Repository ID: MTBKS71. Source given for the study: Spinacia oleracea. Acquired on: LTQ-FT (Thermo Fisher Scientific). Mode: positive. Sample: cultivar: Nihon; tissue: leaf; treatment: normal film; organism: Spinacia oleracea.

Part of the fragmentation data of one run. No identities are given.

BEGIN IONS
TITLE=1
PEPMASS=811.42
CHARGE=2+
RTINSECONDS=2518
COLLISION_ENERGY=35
666.05 23
680.08 66
680.97 11
722.61 18
727.73 5
736.58 100
737.45 21
788.11 14
788.81 5
793.15 5
794.05 4
994.40 4
1065.33 6
1066.33 7
1164.50 20
1165.50 16
1166.54 6
1221.50 9
1222.52 7
END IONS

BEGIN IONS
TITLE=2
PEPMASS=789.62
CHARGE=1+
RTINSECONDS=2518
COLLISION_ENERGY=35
299.22 19
379.53 6
440.56 7
445.13 13
446.71 13
473.44 13
476.37 17
477.26 8
495.95 6
504.35 100
505.58 49
506.43 61
507.71 9
522.69 8
524.23 54
533.33 8
538.17 11
605.42 12
606.67 6
659.07 19
675.38 14
690.32 12
726.80 9
737.75 21
743.19 10
END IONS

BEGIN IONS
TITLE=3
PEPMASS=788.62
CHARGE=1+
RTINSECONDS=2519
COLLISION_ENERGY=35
449.40 4
476.32 12
504.42 71
506.51 25
521.22 7
524.33 45
562.67 12
603.30 100
603.95 8
605.27 39
END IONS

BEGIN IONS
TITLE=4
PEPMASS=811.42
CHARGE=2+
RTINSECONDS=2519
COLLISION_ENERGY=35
665.78 9
666.52 14
680.07 66
680.93 15
722.66 20
723.47 5
727.67 6
736.62 100
737.43 22
787.85 10
788.56 12
793.15 7
794.01 5
994.35 6
995.39 5
1065.38 7
1066.39 7
1164.38 17
1165.47 18
1166.55 5
1221.49 9
1222.52 10
END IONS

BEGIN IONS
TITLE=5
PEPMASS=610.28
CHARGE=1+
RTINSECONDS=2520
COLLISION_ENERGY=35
195.10 16
236.12 7
365.25 12
366.23 4
368.19 11
397.20 91
398.17 21
436.16 11
448.15 100
449.18 25
577.25 22
578.33 8
END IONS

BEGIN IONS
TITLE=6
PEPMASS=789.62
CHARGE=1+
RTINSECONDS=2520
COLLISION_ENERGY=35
311.56 22
445.48 11
504.37 100
505.60 50
506.42 87
507.53 39
521.72 10
523.81 14
524.49 39
525.62 24
599.49 16
603.31 18
603.96 8
605.59 22
606.46 7
690.99 6
701.72 11
715.11 24
743.24 21
745.68 7
756.59 9
757.37 7
770.89 9
END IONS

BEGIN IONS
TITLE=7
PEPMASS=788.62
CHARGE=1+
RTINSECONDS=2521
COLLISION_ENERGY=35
293.01 8
297.27 17
342.16 6
504.39 100
506.35 47
524.45 77
525.40 7
602.57 26
603.46 98
605.56 40
626.48 13
644.56 16
647.47 14
770.38 8
771.24 6
772.09 10
END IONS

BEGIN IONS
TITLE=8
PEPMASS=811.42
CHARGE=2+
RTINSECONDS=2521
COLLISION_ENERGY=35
308.20 6
666.06 33
667.02 8
680.07 94
680.93 26
722.67 28
723.46 5
727.83 6
736.26 59
736.94 100
737.81 5
788.08 22
789.00 7
793.01 11
793.89 9
994.34 6
995.38 5
1065.36 12
1066.41 11
1164.50 28
1165.49 23
1166.49 6
1221.44 11
1222.46 11
1223.42 4
END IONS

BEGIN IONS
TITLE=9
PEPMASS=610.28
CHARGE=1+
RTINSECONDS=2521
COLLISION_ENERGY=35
195.18 16
236.24 10
365.21 13
366.27 6
368.18 10
397.23 91
398.23 25
436.08 14
448.19 100
449.20 22
577.24 23
578.25 8
END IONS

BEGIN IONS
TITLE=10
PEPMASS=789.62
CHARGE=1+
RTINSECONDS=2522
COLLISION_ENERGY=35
375.01 7
449.34 5
478.53 10
496.67 12
504.30 100
505.39 31
506.30 56
507.43 52
522.34 8
524.27 51
525.14 19
525.83 14
602.06 7
605.36 36
606.49 14
621.13 5
659.45 5
666.81 14
688.98 10
691.74 8
735.09 12
737.33 6
752.12 7
771.63 11
773.94 5
END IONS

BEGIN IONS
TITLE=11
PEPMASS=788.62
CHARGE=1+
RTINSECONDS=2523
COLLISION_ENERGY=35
476.35 7
485.41 5
496.52 13
504.38 100
506.49 48
524.32 29
602.87 16
603.71 30
605.46 23
625.03 5
636.41 9
675.22 12
END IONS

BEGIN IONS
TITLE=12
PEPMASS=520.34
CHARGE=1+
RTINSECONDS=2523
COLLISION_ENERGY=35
184.09 100
502.28 63
END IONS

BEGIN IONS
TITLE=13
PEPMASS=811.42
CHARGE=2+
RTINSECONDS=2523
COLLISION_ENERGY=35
666.06 19
680.08 68
680.93 10
722.58 16
723.44 5
727.96 8
736.59 100
737.39 13
788.07 14
788.94 5
793.15 7
994.46 5
1065.40 8
1066.42 7
1164.40 16
1165.47 16
1166.56 5
1221.45 9
1222.46 9
END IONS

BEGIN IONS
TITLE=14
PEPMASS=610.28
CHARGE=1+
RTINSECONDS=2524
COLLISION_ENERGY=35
195.06 18
236.12 10
365.26 13
366.28 6
368.16 8
397.20 100
398.22 26
436.13 13
448.16 98
449.23 22
577.22 23
578.26 8
END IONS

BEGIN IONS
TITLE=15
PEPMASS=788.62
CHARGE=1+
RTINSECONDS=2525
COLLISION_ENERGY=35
245.38 11
330.52 14
399.57 6
440.34 13
445.22 8
504.79 9
506.35 100
509.33 7
524.29 58
532.08 9
564.43 22
603.59 34
605.47 10
633.58 6
753.31 6
END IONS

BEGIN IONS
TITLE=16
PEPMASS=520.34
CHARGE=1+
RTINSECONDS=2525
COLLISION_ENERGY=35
184.10 100
502.30 67
END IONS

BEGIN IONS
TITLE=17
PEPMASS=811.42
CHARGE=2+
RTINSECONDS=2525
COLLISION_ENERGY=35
666.04 22
679.72 33
680.42 40
722.36 7
722.96 14
728.12 8
736.56 100
737.49 18
788.09 13
793.08 8
994.52 5
1065.42 8
1066.44 8
1164.46 14
1165.50 13
1221.47 9
1222.48 9
END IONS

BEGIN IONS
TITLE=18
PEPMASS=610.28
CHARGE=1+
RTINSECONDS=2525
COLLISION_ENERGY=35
195.10 19
236.12 8
365.21 11
366.24 4
368.16 11
397.22 89
398.34 24
436.07 14
448.19 100
449.19 26
577.19 21
578.27 8
END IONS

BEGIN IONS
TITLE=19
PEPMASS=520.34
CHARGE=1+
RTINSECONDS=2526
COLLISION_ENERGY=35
184.13 100
502.28 66
END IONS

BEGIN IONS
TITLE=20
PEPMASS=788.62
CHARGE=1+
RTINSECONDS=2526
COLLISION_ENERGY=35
339.21 9
447.56 6
504.41 100
506.16 78
524.43 74
525.46 6
550.47 9
560.69 21
603.37 41
605.31 7
647.06 12
658.53 20
690.70 14
765.90 29
END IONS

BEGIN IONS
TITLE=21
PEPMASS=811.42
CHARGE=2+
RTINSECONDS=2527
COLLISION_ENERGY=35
308.20 5
665.96 31
666.92 7
679.99 92
680.88 20
722.57 33
723.47 6
727.91 12
736.32 88
736.96 100
787.78 15
788.57 18
792.66 6
793.49 13
994.51 8
995.62 5
1065.41 16
1066.45 7
1164.42 31
1165.40 21
1166.46 7
1221.49 16
1222.53 11
1223.61 4
END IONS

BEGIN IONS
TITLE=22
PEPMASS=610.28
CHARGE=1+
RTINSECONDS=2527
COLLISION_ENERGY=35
195.07 19
236.17 8
365.23 14
366.26 5
368.16 10
397.18 100
398.20 26
436.10 12
448.17 99
449.26 29
577.26 21
578.38 10
END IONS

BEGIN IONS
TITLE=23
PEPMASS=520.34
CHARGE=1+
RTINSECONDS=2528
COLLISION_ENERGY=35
184.09 100
502.39 60
END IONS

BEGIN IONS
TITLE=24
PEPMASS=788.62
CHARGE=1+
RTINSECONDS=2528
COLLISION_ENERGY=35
504.32 100
506.42 59
522.33 15
523.80 7
524.42 73
532.81 14
569.86 15
600.30 6
603.37 48
605.45 16
607.40 9
646.42 8
647.57 7
675.46 11
677.69 4
703.30 8
736.24 35
770.31 7
END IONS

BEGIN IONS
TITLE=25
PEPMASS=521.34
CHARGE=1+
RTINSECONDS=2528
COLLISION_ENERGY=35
184.10 100
185.17 14
502.28 49
503.38 41
END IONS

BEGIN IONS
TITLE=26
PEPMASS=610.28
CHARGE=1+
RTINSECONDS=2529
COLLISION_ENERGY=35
195.15 19
236.22 9
365.19 13
366.14 5
368.13 11
397.19 97
398.23 22
436.06 15
448.16 100
449.18 23
577.23 22
578.22 8
END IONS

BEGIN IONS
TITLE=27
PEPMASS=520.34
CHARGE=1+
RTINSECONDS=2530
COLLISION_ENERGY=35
184.10 100
502.30 59
END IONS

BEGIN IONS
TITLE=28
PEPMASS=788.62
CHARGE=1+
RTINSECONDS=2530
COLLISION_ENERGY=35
303.06 9
336.15 6
444.64 16
504.21 86
506.41 56
524.32 46
569.70 10
573.86 6
583.06 8
602.57 16
603.64 100
646.55 17
679.93 11
736.84 33
END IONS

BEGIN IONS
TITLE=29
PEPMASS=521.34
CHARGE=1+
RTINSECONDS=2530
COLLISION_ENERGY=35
184.12 100
185.11 18
502.29 21
503.29 59
END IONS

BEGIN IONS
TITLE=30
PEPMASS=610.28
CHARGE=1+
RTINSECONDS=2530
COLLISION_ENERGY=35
195.12 18
236.18 8
365.23 14
366.31 4
368.13 11
397.17 98
398.20 21
436.14 11
448.15 100
449.18 23
577.24 25
578.32 10
END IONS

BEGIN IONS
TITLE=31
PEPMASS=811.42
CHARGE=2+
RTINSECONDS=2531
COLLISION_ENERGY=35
308.25 4
666.11 21
666.96 5
680.07 64
681.01 14
722.65 17
727.57 6
736.59 100
737.50 17
787.79 6
788.58 14
793.18 8
994.44 4
1065.41 9
1066.41 6
1164.47 16
1165.47 17
1221.52 11
1222.56 8
END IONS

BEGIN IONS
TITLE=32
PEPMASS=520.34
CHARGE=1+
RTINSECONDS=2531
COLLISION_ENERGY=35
184.08 100
502.25 66
END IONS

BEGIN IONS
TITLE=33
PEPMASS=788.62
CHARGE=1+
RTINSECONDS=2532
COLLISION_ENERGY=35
418.55 9
445.43 15
500.43 17
503.38 8
504.37 100
506.52 62
524.38 38
603.41 21
608.52 8
682.23 5
END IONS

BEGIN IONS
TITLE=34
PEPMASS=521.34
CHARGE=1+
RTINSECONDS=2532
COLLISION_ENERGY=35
184.09 100
185.14 19
502.34 17
503.29 61
END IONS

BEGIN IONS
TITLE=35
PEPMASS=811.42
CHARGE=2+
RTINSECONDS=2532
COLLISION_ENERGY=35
666.07 31
666.97 5
680.03 100
680.97 15
722.53 24
723.42 7
727.50 5
728.18 6
736.27 77
736.99 81
788.10 21
788.96 4
792.76 6
793.56 9
994.34 6
1065.42 13
1066.45 8
1164.41 28
1165.48 18
1166.46 6
1221.46 15
1222.50 12
END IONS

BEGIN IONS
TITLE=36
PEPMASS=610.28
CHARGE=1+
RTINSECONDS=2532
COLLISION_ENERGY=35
195.11 18
236.11 9
365.22 13
366.31 6
368.11 10
397.23 95
398.20 22
436.13 12
448.18 100
449.29 22
577.25 21
578.33 8
END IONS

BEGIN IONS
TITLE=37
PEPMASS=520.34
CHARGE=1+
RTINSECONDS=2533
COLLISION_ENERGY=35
184.11 100
502.31 65
END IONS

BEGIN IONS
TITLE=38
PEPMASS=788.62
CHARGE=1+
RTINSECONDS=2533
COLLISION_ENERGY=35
447.25 8
459.37 8
466.36 12
504.32 100
506.44 28
524.29 50
593.68 8
601.69 4
603.54 44
605.58 17
698.36 7
770.34 12
771.57 6
END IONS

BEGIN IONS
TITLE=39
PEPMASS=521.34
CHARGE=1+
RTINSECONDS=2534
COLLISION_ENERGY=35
184.11 100
185.19 21
502.29 22
503.26 60
END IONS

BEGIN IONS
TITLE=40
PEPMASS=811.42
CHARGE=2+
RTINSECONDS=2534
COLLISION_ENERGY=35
665.85 18
666.51 10
679.99 75
680.94 12
722.67 16
723.56 5
727.79 8
736.57 100
737.48 19
787.81 6
788.49 9
793.15 8
794.10 4
994.47 6
1065.45 11
1066.45 7
1164.43 19
1165.50 18
1221.50 12
1222.52 7
END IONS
